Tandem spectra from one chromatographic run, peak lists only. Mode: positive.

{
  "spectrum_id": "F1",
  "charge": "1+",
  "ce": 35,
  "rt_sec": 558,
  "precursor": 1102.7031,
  "mz_values": [1084.615,1044.375,989.413,971.314,893.628,892.398,666.334,665.229,648.283,647.311,608.334,486.251,485.305,339.119],
  "intensity_values": [40,29,4,6,5,4,100,61,28,17,7,10,11,7]
}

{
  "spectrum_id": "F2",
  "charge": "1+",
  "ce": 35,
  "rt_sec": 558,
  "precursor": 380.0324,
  "mz_values": [311.977],
  "intensity_values": [100]
}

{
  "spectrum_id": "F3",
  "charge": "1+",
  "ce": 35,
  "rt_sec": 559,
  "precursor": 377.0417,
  "mz_values": [308.967,308.031],
  "intensity_values": [100,35]
}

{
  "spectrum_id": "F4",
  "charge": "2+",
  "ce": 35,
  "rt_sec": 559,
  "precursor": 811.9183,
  "mz_values": [1223.516,1166.556,1165.589,1067.526,802.641,794.116,789.028,737.535,736.688,723.413,681.462,680.610,666.782,666.035],
  "intensity_values": [6,16,11,6,5,11,20,100,31,10,8,58,7,5]
}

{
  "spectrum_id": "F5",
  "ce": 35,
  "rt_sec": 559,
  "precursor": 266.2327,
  "mz_values": [251.107,249.137,248.206,246.022,239.078,238.018,225.078,221.141,203.102,201.983,174.997,174.044,167.153,166.168],
  "intensity_values": [3,7,6,3,5,100,4,3,3,47,3,10,11,14]
}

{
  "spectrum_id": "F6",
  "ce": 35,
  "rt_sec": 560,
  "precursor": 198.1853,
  "mz_values": [180.925,180.133,157.113,139.017,125.129,124.122,114.135,100.077,93.071,85.120,84.077,81.006,79.097,67.058],
  "intensity_values": [17,76,10,14,33,10,51,71,70,12,12,100,38,25]
}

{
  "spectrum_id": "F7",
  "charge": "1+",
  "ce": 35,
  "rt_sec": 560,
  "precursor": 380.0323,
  "mz_values": [311.932],
  "intensity_values": [100]
}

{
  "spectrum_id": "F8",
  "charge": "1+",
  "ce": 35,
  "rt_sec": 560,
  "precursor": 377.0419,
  "mz_values": [308.955,307.944],
  "intensity_values": [100,33]
}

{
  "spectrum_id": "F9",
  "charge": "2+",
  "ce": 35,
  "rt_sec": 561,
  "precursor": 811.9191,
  "mz_values": [1223.538,1166.536,1165.597,1067.372,793.955,789.543,788.849,737.435,736.664,723.480,680.951,680.123,666.926,666.205],
  "intensity_values": [7,16,16,6,13,9,19,100,31,17,46,23,10,7]
}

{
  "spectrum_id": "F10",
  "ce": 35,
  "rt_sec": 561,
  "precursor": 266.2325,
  "mz_values": [250.995,249.229,239.048,237.970,223.148,222.094,220.971,203.078,202.050,195.158,174.100,166.988,166.063,137.900],
  "intensity_values": [3,9,4,100,4,4,3,5,46,6,8,7,8,3]
}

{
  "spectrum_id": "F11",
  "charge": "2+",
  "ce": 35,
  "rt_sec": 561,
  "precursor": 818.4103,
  "mz_values": [1165.460,1164.518,1065.337,801.003,787.035,786.370,778.527,777.788,744.552,737.100,736.341,680.519,679.865,665.991],
  "intensity_values": [34,61,26,29,91,100,39,46,25,61,61,43,52,26]
}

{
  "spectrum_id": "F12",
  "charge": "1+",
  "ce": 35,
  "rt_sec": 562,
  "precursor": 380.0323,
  "mz_values": [311.960,311.018],
  "intensity_values": [100,3]
}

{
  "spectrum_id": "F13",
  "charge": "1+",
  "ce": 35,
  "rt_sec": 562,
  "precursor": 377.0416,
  "mz_values": [309.006,308.172],
  "intensity_values": [100,41]
}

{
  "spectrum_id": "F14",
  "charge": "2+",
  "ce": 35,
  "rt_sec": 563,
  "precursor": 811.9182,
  "mz_values": [1166.441,1165.476,1066.525,794.544,789.615,788.890,737.498,736.793,728.493,723.470,681.058,680.377,666.932,666.189],
  "intensity_values": [17,12,7,9,7,24,100,58,8,15,36,32,12,6]
}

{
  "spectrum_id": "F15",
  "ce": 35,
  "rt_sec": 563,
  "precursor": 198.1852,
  "mz_values": [181.095,180.085,163.139,156.200,138.175,135.135,124.094,121.127,107.119,100.088,93.109,81.069,71.103,67.093],
  "intensity_values": [15,67,16,22,9,23,20,87,100,48,85,77,21,19]
}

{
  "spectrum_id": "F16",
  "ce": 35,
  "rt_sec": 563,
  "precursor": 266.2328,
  "mz_values": [251.066,249.136,238.979,238.055,230.115,224.928,202.091,195.127,174.045,167.109,166.158],
  "intensity_values": [4,5,2,100,2,3,61,4,8,6,8]
}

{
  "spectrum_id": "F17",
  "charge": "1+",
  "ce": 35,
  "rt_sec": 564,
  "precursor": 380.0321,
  "mz_values": [311.948],
  "intensity_values": [100]
}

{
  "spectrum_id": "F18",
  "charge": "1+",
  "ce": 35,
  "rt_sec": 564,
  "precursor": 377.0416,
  "mz_values": [308.973,308.004],
  "intensity_values": [100,30]
}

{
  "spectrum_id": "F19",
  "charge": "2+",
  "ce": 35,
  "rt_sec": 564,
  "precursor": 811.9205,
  "mz_values": [1223.580,1166.487,1165.514,1164.380,794.121,788.841,737.966,737.325,736.709,728.737,723.159,680.937,680.194,666.673],
  "intensity_values": [10,19,18,7,18,36,25,100,37,6,17,50,30,18]
}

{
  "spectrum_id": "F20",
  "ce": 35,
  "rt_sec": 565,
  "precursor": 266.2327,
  "mz_values": [250.903,249.152,248.155,238.841,237.940,222.983,203.138,202.063,195.188,175.100,173.969,166.983,165.879,138.005],
  "intensity_values": [6,9,6,2,100,7,3,57,9,4,7,14,10,3]
}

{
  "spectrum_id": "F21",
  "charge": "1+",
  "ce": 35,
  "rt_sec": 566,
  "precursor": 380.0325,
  "mz_values": [311.960],
  "intensity_values": [100]
}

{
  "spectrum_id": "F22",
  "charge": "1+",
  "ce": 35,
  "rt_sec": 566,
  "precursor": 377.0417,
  "mz_values": [308.959,307.991],
  "intensity_values": [100,32]
}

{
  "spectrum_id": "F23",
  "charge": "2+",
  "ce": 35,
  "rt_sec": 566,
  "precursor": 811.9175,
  "mz_values": [1223.560,1166.544,1165.563,794.258,789.460,788.859,737.979,737.338,736.640,723.247,681.056,680.360,667.038,666.158],
  "intensity_values": [7,15,14,10,7,17,26,100,38,17,37,34,12,11]
}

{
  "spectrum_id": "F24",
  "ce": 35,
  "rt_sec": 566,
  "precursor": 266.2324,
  "mz_values": [251.056,249.113,247.950,238.084,225.021,224.081,222.985,220.138,203.054,202.029,174.186,167.122,166.168,138.040],
  "intensity_values": [8,15,5,100,3,3,5,5,3,61,11,7,14,7]
}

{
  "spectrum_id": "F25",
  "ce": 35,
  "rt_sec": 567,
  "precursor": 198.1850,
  "mz_values": [180.210,163.168,135.008,125.136,124.145,114.140,111.144,109.148,100.081,97.021,95.119,81.097,72.105,71.104],
  "intensity_values": [39,14,11,24,9,30,38,11,36,100,47,52,14,15]
}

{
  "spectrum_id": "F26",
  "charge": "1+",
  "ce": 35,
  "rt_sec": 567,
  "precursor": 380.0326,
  "mz_values": [311.930],
  "intensity_values": [100]
}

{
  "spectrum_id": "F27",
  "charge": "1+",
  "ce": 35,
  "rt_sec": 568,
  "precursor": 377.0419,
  "mz_values": [308.974,307.977],
  "intensity_values": [100,32]
}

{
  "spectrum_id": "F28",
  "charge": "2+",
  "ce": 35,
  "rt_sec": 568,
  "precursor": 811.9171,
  "mz_values": [1223.532,1166.566,1165.608,794.547,793.832,788.962,737.450,736.675,728.397,723.539,722.761,680.975,680.208,666.865],
  "intensity_values": [6,15,9,7,6,27,100,27,6,14,7,43,25,9]
}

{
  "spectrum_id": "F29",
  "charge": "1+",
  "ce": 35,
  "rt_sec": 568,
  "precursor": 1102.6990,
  "mz_values": [1084.625,1044.474,893.370,892.381,666.347,665.320,648.220,647.309,637.448,608.410,607.353,504.326,486.434,485.434],
  "intensity_values": [42,21,6,13,100,71,21,16,7,8,7,7,20,18]
}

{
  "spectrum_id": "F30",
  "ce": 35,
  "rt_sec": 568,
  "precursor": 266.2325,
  "mz_values": [248.276,238.058,223.181,221.267,203.085,202.039,192.180,174.057,166.993,165.997,138.081],
  "intensity_values": [10,100,2,2,2,47,3,10,3,8,4]
}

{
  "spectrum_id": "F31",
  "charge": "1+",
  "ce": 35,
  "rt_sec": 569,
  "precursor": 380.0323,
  "mz_values": [311.925],
  "intensity_values": [100]
}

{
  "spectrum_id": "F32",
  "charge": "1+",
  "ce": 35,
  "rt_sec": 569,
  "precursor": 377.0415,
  "mz_values": [308.961,308.006],
  "intensity_values": [100,29]
}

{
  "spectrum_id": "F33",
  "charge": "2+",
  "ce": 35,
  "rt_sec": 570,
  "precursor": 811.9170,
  "mz_values": [1166.495,1165.536,1067.455,794.126,788.844,737.566,736.861,728.341,723.554,722.833,681.066,680.331,667.011,666.070],
  "intensity_values": [20,15,10,16,26,100,74,11,19,10,42,42,15,10]
}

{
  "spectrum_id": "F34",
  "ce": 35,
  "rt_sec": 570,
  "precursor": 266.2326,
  "mz_values": [250.986,248.989,248.162,237.925,230.243,222.964,220.082,202.995,202.066,175.085,174.056,167.030,166.059,119.051],
  "intensity_values": [7,8,11,100,3,3,3,4,50,5,8,9,8,5]
}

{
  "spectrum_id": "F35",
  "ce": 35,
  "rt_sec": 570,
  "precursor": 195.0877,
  "mz_values": [177.132,154.027,138.097,133.142,89.098],
  "intensity_values": [4,4,100,2,3]
}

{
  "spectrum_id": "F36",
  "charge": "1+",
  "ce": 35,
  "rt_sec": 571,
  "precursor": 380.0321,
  "mz_values": [312.047,311.368],
  "intensity_values": [100,7]
}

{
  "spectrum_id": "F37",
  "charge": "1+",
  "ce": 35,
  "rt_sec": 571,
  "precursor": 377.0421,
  "mz_values": [308.930,307.925],
  "intensity_values": [100,29]
}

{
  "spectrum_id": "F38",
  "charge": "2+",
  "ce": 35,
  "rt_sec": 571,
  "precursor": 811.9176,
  "mz_values": [1223.469,1166.503,1165.536,1164.712,1067.567,793.933,788.988,738.096,737.322,736.693,723.530,681.384,680.642,666.977],
  "intensity_values": [9,19,13,6,7,10,23,30,100,32,15,12,72,13]
}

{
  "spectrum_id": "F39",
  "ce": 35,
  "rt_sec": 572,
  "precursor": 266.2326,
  "mz_values": [250.949,249.251,248.092,239.004,238.041,230.011,220.999,202.099,195.163,174.025,167.199,166.217,138.175,119.129],
  "intensity_values": [5,6,10,4,100,4,3,67,4,6,4,27,3,4]
}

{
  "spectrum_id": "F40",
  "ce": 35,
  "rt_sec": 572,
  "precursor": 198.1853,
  "mz_values": [189.204,181.094,180.222,163.099,139.159,125.120,124.131,121.109,114.119,100.089,97.118,81.106,72.096,69.103],
  "intensity_values": [8,9,35,10,13,35,13,62,44,43,100,58,24,58]
}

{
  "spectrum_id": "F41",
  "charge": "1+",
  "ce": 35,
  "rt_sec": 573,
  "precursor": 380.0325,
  "mz_values": [311.927],
  "intensity_values": [100]
}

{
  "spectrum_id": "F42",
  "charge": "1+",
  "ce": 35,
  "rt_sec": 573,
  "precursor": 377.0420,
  "mz_values": [308.939,307.982],
  "intensity_values": [100,31]
}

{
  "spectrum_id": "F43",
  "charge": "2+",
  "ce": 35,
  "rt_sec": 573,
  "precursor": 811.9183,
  "mz_values": [1222.533,1166.497,1165.511,1164.560,1067.469,794.138,788.863,738.014,737.361,736.678,723.522,680.934,680.184,666.665],
  "intensity_values": [7,18,12,7,7,15,18,21,100,35,12,43,25,13]
}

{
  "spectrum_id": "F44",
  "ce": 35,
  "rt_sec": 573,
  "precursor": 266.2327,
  "mz_values": [251.053,249.167,248.108,238.895,237.948,229.798,224.052,221.187,202.983,202.020,196.900,194.993,173.997,166.034],
  "intensity_values": [4,8,7,3,100,9,3,3,9,56,3,6,17,9]
}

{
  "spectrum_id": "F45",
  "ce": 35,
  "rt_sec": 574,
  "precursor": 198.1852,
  "mz_values": [181.107,180.129,163.184,156.189,139.178,128.079,125.069,121.149,110.997,107.099,100.128,86.052,81.106,69.034],
  "intensity_values": [23,45,19,15,17,39,25,100,100,87,53,30,72,66]
}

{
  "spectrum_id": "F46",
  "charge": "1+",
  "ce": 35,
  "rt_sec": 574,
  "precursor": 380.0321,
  "mz_values": [311.938],
  "intensity_values": [100]
}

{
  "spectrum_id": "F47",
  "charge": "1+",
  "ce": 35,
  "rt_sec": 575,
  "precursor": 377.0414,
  "mz_values": [308.969,307.982],
  "intensity_values": [100,31]
}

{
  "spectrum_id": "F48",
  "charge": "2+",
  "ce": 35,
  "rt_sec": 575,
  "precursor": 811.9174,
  "mz_values": [1166.480,1165.581,1067.422,802.690,794.168,789.012,737.601,736.832,728.430,723.308,681.376,680.714,679.869,666.959],
  "intensity_values": [20,13,8,8,16,33,100,73,10,12,12,58,13,13]
}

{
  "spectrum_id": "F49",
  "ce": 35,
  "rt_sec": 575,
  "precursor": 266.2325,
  "mz_values": [250.091,249.166,248.174,238.056,222.859,221.209,207.090,203.171,202.041,195.166,174.983,174.146,167.064,166.132],
  "intensity_values": [6,14,11,100,3,2,3,7,58,14,2,6,6,8]
}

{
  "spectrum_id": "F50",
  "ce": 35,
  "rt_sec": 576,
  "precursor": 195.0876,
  "mz_values": [177.082,153.903,138.095,133.164],
  "intensity_values": [3,4,100,3]
}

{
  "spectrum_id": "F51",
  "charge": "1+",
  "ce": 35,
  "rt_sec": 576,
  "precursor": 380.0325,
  "mz_values": [312.025],
  "intensity_values": [100]
}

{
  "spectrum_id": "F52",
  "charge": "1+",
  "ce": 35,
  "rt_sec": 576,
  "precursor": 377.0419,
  "mz_values": [308.978,307.993],
  "intensity_values": [100,31]
}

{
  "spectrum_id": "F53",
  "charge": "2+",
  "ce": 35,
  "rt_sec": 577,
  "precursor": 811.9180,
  "mz_values": [1223.517,1166.526,1165.492,1067.449,794.116,789.040,737.458,736.703,723.435,681.508,680.891,680.239,666.935,666.213],
  "intensity_values": [6,15,11,5,13,21,100,24,13,10,22,27,9,6]
}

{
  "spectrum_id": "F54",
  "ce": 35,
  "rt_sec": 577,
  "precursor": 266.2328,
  "mz_values": [251.040,249.171,247.968,238.064,222.930,210.172,203.141,201.973,195.041,174.076,167.056,166.023,119.155],
  "intensity_values": [7,11,9,100,3,3,2,60,8,7,6,11,2]
}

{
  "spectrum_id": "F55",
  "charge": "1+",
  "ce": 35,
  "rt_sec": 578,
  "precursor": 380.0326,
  "mz_values": [311.911],
  "intensity_values": [100]
}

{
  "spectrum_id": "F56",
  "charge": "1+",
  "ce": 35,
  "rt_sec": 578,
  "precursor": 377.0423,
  "mz_values": [308.980,308.009],
  "intensity_values": [100,30]
}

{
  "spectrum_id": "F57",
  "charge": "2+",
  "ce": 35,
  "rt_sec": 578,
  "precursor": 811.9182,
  "mz_values": [1223.560,1166.477,1165.540,1067.446,794.059,788.948,738.433,737.497,736.813,723.504,681.385,680.607,667.000,666.118],
  "intensity_values": [9,17,12,9,16,31,7,100,48,12,13,58,10,8]
}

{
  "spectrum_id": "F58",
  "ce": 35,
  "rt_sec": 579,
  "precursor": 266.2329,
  "mz_values": [250.935,248.954,247.992,239.058,238.068,235.176,221.272,202.052,195.161,175.065,173.989,167.056,166.029,137.904],
  "intensity_values": [2,13,8,8,100,3,2,55,13,2,9,12,10,2]
}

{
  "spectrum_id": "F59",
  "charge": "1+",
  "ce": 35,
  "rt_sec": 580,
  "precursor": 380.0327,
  "mz_values": [311.968],
  "intensity_values": [100]
}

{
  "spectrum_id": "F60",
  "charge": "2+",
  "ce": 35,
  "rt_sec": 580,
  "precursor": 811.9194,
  "mz_values": [1223.567,1166.492,1165.521,1164.433,1066.468,794.091,789.003,737.500,736.767,723.489,680.966,680.163,666.946,666.063],
  "intensity_values": [8,19,12,7,7,12,29,100,52,18,54,28,10,7]
}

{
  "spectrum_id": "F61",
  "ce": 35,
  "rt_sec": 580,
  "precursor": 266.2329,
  "mz_values": [256.862,249.164,239.034,238.112,221.033,202.973,202.069,195.222,174.021,167.167,166.100],
  "intensity_values": [3,5,7,100,4,3,55,3,8,6,15]
}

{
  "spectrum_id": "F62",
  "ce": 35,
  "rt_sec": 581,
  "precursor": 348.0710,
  "mz_values": [136.070,119.141],
  "intensity_values": [100,4]
}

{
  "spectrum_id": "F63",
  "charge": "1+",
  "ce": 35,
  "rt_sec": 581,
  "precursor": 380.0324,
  "mz_values": [311.946],
  "intensity_values": [100]
}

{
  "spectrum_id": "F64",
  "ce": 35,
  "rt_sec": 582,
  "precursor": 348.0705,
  "mz_values": [136.046,119.148],
  "intensity_values": [100,5]
}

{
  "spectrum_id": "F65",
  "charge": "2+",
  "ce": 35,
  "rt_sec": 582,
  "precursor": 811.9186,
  "mz_values": [1223.552,1166.518,1165.536,793.884,789.471,788.824,738.037,737.349,736.651,723.484,681.436,680.710,679.914,666.833],
  "intensity_values": [8,20,12,11,9,22,26,100,40,21,12,59,12,14]
}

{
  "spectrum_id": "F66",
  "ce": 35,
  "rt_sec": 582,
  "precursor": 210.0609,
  "mz_values": [192.912,175.074],
  "intensity_values": [100,6]
}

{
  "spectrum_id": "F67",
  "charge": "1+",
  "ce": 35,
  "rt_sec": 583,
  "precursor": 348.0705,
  "mz_values": [136.039,119.128],
  "intensity_values": [100,5]
}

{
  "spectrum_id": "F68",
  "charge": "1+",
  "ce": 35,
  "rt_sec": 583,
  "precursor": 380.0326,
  "mz_values": [311.997],
  "intensity_values": [100]
}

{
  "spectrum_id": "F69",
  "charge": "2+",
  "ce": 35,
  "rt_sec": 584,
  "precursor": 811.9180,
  "mz_values": [1223.503,1166.539,1165.580,1067.486,1066.592,794.029,788.893,737.493,736.765,723.170,681.405,680.711,679.917,666.969],
  "intensity_values": [8,13,12,6,6,12,28,100,36,13,9,45,11,13]
}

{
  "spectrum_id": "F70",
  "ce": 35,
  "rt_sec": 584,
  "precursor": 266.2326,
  "mz_values": [248.995,248.111,238.975,238.057,234.096,224.993,220.955,202.001,175.129,174.143,167.119,166.083,119.121],
  "intensity_values": [9,11,4,100,2,4,4,52,3,7,9,14,4]
}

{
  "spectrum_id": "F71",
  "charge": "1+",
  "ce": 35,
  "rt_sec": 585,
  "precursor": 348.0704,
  "mz_values": [136.046,119.039],
  "intensity_values": [100,4]
}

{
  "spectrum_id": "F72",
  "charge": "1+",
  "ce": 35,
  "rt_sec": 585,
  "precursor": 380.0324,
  "mz_values": [311.936],
  "intensity_values": [100]
}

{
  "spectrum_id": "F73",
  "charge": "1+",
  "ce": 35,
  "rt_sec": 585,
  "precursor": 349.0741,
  "mz_values": [137.095,136.095,120.139,119.082],
  "intensity_values": [100,94,5,4]
}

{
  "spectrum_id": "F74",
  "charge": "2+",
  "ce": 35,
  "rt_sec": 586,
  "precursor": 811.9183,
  "mz_values": [1223.560,1166.473,1165.523,1067.474,794.425,789.005,737.572,736.785,723.429,681.451,680.765,680.035,666.822,666.106],
  "intensity_values": [8,17,13,7,8,27,100,54,16,16,48,14,11,8]
}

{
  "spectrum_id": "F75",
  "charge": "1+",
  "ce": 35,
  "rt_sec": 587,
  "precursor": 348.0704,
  "mz_values": [136.074,119.128],
  "intensity_values": [100,5]
}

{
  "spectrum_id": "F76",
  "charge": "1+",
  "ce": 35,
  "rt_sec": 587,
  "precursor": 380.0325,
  "mz_values": [311.950],
  "intensity_values": [100]
}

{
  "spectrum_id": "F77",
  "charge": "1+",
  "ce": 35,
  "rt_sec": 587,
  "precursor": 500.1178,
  "mz_values": [490.579,482.253,466.054,465.405,441.962,440.490,439.350,410.314,401.967,381.071,371.089,340.906,332.047,199.095],
  "intensity_values": [87,100,57,17,33,28,36,16,25,17,41,49,17,19]
}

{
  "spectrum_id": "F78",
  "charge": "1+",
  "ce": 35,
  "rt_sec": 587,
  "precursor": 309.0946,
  "mz_values": [292.175,291.111,273.127,234.131,233.054,180.031,179.002,163.122,162.039,145.108,144.033],
  "intensity_values": [3,12,2,24,8,100,83,24,27,2,4]
}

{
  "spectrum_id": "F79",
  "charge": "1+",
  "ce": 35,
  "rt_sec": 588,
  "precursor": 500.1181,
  "mz_values": [447.198,446.234,410.116,407.009,387.938,371.113,349.826,341.277,308.041,306.033],
  "intensity_values": [77,33,16,100,66,41,20,16,32,17]
}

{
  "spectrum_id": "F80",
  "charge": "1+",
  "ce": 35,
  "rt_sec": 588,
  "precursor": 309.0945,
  "mz_values": [292.091,291.149,273.136,246.181,234.073,233.078,180.062,179.059,163.011,162.018,145.130,144.136],
  "intensity_values": [4,11,2,2,25,7,100,90,25,27,3,3]
}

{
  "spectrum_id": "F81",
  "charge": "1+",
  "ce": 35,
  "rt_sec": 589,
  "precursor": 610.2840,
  "mz_values": [578.262,449.227,448.239,437.241,436.232,398.247,397.247,369.202,368.168,366.199,365.227,236.214,196.166,195.071],
  "intensity_values": [39,100,43,12,6,99,41,8,5,12,7,5,5,11]
}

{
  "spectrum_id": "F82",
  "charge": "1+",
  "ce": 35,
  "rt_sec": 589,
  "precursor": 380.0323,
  "mz_values": [311.902],
  "intensity_values": [100]
}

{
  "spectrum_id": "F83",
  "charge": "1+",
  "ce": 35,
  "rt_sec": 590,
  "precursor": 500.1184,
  "mz_values": [482.179,466.521,409.309,398.023,371.221,320.035,319.294,147.981],
  "intensity_values": [100,65,23,67,75,61,56,58]
}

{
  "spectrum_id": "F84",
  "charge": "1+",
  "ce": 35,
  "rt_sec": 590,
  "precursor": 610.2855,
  "mz_values": [578.299,449.194,448.234,437.206,436.234,398.230,397.207,369.196,368.256,366.305,365.222,236.239,196.128,195.047],
  "intensity_values": [33,98,46,11,8,100,49,10,5,14,8,5,7,13]
}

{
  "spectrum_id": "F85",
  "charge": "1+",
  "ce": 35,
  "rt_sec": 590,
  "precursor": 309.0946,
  "mz_values": [292.163,291.107,281.038,246.212,245.166,234.082,233.108,180.076,179.094,163.012,162.027,145.154],
  "intensity_values": [3,11,3,4,2,27,6,100,91,24,27,3]
}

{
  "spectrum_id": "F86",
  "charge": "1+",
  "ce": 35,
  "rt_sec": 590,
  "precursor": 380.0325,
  "mz_values": [311.945],
  "intensity_values": [100]
}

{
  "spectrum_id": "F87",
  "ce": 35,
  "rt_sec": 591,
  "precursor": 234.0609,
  "mz_values": [216.987,216.143,206.118,192.880,190.053,188.171,187.215,170.055,163.058,162.024,159.854,152.195,147.928,119.119],
  "intensity_values": [12,100,24,5,16,53,12,16,18,6,4,9,8,5]
}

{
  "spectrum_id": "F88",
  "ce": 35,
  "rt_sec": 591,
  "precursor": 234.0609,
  "mz_values": [217.151,216.054,211.076,206.155,193.031,190.021,187.938,176.873,171.163,169.975,166.044,160.173,156.183,129.101],
  "intensity_values": [31,100,25,37,21,35,60,17,33,22,12,9,25,16]
}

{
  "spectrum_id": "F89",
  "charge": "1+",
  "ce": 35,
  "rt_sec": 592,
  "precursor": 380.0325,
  "mz_values": [311.914],
  "intensity_values": [100]
}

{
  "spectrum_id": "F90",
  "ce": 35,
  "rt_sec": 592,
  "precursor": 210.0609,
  "mz_values": [192.931,174.931],
  "intensity_values": [100,6]
}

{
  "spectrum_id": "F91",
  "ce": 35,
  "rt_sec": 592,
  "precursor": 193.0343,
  "mz_values": [175.037,165.172,161.195,152.114,151.141,147.068,107.095],
  "intensity_values": [100,8,3,8,3,9,2]
}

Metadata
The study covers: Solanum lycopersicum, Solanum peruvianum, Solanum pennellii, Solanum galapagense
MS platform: LTQ-FT (Thermo Fisher Scientific)
Sample: cultivar: Furikoma; organism: Solanum lycopersicum; tissue: fruit
Title: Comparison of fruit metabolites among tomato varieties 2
